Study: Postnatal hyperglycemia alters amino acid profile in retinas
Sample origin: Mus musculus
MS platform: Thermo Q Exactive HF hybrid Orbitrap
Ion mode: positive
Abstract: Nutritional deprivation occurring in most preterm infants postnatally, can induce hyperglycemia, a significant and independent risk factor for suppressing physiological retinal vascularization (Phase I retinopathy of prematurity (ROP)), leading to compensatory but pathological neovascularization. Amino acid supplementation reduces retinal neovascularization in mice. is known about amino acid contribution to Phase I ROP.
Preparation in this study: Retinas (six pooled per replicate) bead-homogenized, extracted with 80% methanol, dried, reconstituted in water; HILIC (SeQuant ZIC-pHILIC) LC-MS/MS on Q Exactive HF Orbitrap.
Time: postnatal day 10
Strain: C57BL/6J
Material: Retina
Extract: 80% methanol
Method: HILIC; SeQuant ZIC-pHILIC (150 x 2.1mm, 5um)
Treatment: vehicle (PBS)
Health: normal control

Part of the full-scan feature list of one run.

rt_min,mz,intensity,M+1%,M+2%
25.33,172.1525,3.2e4,-,-
25.35,243.9804,2.2e5,9,13
25.35,251.0539,7.0e4,-,-
25.35,362.8116,5.2e4,-,-
25.37,94.9466,3.4e5,-,-
25.37,218.8657,8.8e4,-,-
25.37,624.7247,3.6e4,-,-
25.39,318.7833,1.1e5,-,-
25.39,514.7000,9.2e4,-,-
25.39,178.9161,8.2e4,-,-
25.39,354.7795,6.4e4,-,-
25.39,262.8554,4.9e4,-,-
25.39,277.0945,4.3e4,-,-
25.39,722.6833,3.3e4,-,-
25.39,424.8120,3.1e4,-,-
25.41,414.7434,3.7e5,5,44
25.41,98.9263,1.7e5,-,-
25.41,576.7006,1.6e5,-,-
25.41,300.8113,1.1e5,-,-
25.41,678.6552,9.7e4,-,-
25.41,838.6139,9.7e4,-,-
25.41,280.8275,8.5e4,-,-
25.41,522.7707,8.1e4,-,-
25.41,776.6133,7.6e4,30,-
25.41,840.6121,7.2e4,-,-
25.41,236.8375,6.0e4,-,-
25.41,542.7401,5.1e4,-,-
25.41,480.7399,5.0e4,-,-
25.41,442.7838,5.0e4,-,-
25.41,462.7680,3.8e4,-,-
25.41,878.5685,3.7e4,-,-
25.43,370.7535,3.6e5,-,-
25.43,738.6576,2.0e5,-,-
25.43,676.6570,1.8e5,-,-
25.43,372.7517,1.5e5,-,-
25.43,452.6991,9.1e4,-,-
25.43,178.8292,8.9e4,-,-
25.43,578.6986,8.6e4,-,-
25.43,422.8139,8.5e4,-,-
25.43,622.7271,7.9e4,-,-
25.43,614.6565,6.1e4,-,-
25.43,642.6968,6.1e4,-,-
25.43,876.5701,5.4e4,-,-
25.43,454.6970,4.8e4,-,-
25.43,552.6560,3.8e4,-,-
25.43,418.7397,3.7e4,-,-
25.43,680.6532,3.4e4,-,-
25.43,232.0401,3.3e4,-,-
25.45,740.6557,1.1e5,-,-
25.45,380.7836,8.0e4,-,-
25.45,342.8278,7.5e4,-,-
25.45,375.2140,6.0e4,27,-
25.45,180.8775,4.5e4,-,-
25.45,516.6981,4.4e4,-,-
25.45,374.7497,3.2e4,-,-
25.47,81.9885,8.5e4,-,-
25.47,938.5694,4.4e4,-,-
25.49,176.9182,3.4e5,-,-
25.49,178.9171,7.6e4,-,-
25.49,194.8766,6.0e4,18,16
25.49,96.9342,5.6e4,-,-
25.49,254.8646,3.3e4,-,-
25.49,222.7913,3.1e4,-,-
25.52,94.9133,4.0e5,-,-
25.52,288.0064,9.6e4,-,-
25.52,178.8305,7.7e4,-,-
25.52,96.9112,5.8e4,-,-
25.52,778.6112,5.7e4,-,-
25.52,172.9194,3.9e4,-,-
25.56,94.9136,2.8e5,-,-
25.56,250.8430,4.7e4,-,-
25.56,96.9458,4.6e4,-,-
25.62,94.9471,2.6e5,-,-
25.68,94.9467,1.9e5,-,-
25.86,560.7269,3.5e4,25,48
25.89,660.6832,3.7e4,-,-
25.91,94.9469,3.8e4,-,-
25.93,606.7534,4.6e4,-,-
26.00,282.8395,1.4e5,-,-
26.00,344.8399,6.9e4,-,-
26.00,444.7964,4.1e4,-,-
26.00,382.7957,3.4e4,-,-
26.00,338.8059,3.1e4,-,-
26.02,590.7800,3.0e4,-,-
26.07,200.8939,2.2e5,-,-
26.07,322.8321,4.2e4,-,-
26.09,266.8656,1.2e5,-,-
26.09,328.8660,4.5e4,-,-
26.09,234.8694,3.8e4,-,-
26.12,306.8581,3.8e4,-,-
26.18,178.9031,3.4e4,-,-
26.21,209.0687,3.9e4,-,-
26.30,184.9200,1.8e5,-,-
26.30,250.8917,1.1e5,-,-
26.30,218.8955,5.7e4,-,-
26.32,290.8842,4.1e4,-,-
26.37,312.8920,3.7e4,-,-
26.39,284.8672,3.2e4,-,-
